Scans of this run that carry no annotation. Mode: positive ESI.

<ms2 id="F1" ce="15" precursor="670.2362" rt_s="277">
<mz_array>130.050 148.000 177.021 184.046 210.007 210.013 239.083 254.135 266.071 280.086 281.086 281.094 297.104 298.097 342.081 366.690 410.112 446.765 532.993 539.189 570.329 670.240</mz_array>
<intensity_array>88 78 125 78 282 109 171 94 108 1000 108 396 96 420 207 94 83 80 80 130 116 80</intensity_array>
</ms2>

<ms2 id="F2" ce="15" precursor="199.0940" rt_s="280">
<mz_array>124.004 127.054 128.064 131.049 137.056 140.950 141.069 145.066 151.004 152.060 153.062 157.064 174.068</mz_array>
<intensity_array>211 291 517 151 409 172 161 172 237 161 269 1000 226</intensity_array>
</ms2>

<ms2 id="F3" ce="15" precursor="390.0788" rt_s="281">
<mz_array>130.913 135.043 145.010 149.023 158.076 159.034 159.119 180.097 194.079 215.032 216.112 220.997 221.996 222.045 225.002 228.997 232.017 262.239 278.099 286.793 289.967 338.135</mz_array>
<intensity_array>735 405 653 1000 531 694 571 775 408 551 653 408 490 592 551 673 959 918 428 612 877 469</intensity_array>
</ms2>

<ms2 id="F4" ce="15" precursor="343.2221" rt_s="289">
<mz_array>103.036 107.084 123.017 138.090 140.107 141.070 156.995 157.033 157.107 159.117 163.199 166.932 187.004 189.055 209.991 219.968 222.982 239.180 244.069 248.121 296.099 343.220</mz_array>
<intensity_array>213 375 299 272 417 221 237 256 219 256 222 316 367 273 239 307 222 222 239 264 230 1000</intensity_array>
</ms2>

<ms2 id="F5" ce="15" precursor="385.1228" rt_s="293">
<mz_array>109.103 134.108 149.135 155.986 164.053 177.127 177.162 185.098 209.155 211.129 219.069 226.979 249.071 260.099 276.078 281.328 288.009 288.099 291.039 325.755 327.989 345.084</mz_array>
<intensity_array>377 358 358 434 472 396 412 679 584 434 490 547 1000 377 340 340 415 472 736 736 547 340</intensity_array>
</ms2>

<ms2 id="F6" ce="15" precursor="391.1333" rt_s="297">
<mz_array>100.074 135.048 135.120 140.002 149.022 165.078 168.106 169.134 170.069 171.077 197.083 210.985 211.993 228.993 255.009 266.867 270.030 270.039 271.042 335.031 336.022 380.932</mz_array>
<intensity_array>267 331 163 390 656 238 163 407 169 168 215 976 424 1000 186 163 360 204 349 198 262 250</intensity_array>
</ms2>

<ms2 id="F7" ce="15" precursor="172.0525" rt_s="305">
<mz_array>115.054 116.061 119.084 130.064 144.057</mz_array>
<intensity_array>333 951 357 595 1000</intensity_array>
</ms2>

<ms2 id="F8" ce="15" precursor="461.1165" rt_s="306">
<mz_array>119.018 128.062 136.929 146.071 161.041 164.930 164.995 195.072 205.055 216.817 227.062 247.997 251.129 255.187 263.109 284.036 289.141 310.076 324.834 338.184 342.762 428.236</mz_array>
<intensity_array>214 541 233 235 439 255 214 275 306 775 235 479 316 235 275 235 439 377 939 265 235 1000</intensity_array>
</ms2>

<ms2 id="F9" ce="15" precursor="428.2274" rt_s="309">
<mz_array>117.057 144.085 144.093 146.097 162.089 168.080 172.074 172.079 227.938 247.774 255.100 270.083 274.095 286.074 297.100 304.082 305.087 306.091 309.004 341.032 386.307 428.226</mz_array>
<intensity_array>41 40 39 43 52 84 36 54 50 36 46 53 35 41 59 1000 504 69 40 55 35 215</intensity_array>
</ms2>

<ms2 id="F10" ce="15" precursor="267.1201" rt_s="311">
<mz_array>115.055 121.897 127.053 128.063 129.069 129.073 130.078 139.055 143.052 144.057 145.062 153.016 157.065 158.073 172.052 173.054 173.061 177.059 187.076 188.076 188.082 267.120</mz_array>
<intensity_array>181 31 45 95 78 35 47 48 56 847 97 50 318 112 1000 102 41 43 737 85 47 152</intensity_array>
</ms2>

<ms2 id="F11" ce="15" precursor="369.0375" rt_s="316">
<mz_array>113.023 138.998 145.067 180.952 193.118 195.140 211.908 218.975 221.144 225.973 244.989 252.073 274.061 275.964 276.071 289.084 290.090 305.066 312.067 343.871 352.222 364.751</mz_array>
<intensity_array>593 1000 556 722 722 407 444 815 481 574 629 426 718 500 500 685 778 611 648 667 519 481</intensity_array>
</ms2>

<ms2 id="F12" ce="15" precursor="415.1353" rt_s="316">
<mz_array>118.904 121.065 126.945 137.094 163.001 174.014 180.018 181.010 187.113 192.099 195.108 199.021 211.094 225.023 240.072 248.828 248.835 255.090 270.062 291.129 327.935 356.975</mz_array>
<intensity_array>1000 241 213 315 287 315 222 213 213 213 241 389 361 241 222 241 306 296 269 259 241 222</intensity_array>
</ms2>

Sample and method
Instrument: Waters SYNAPT G2-S
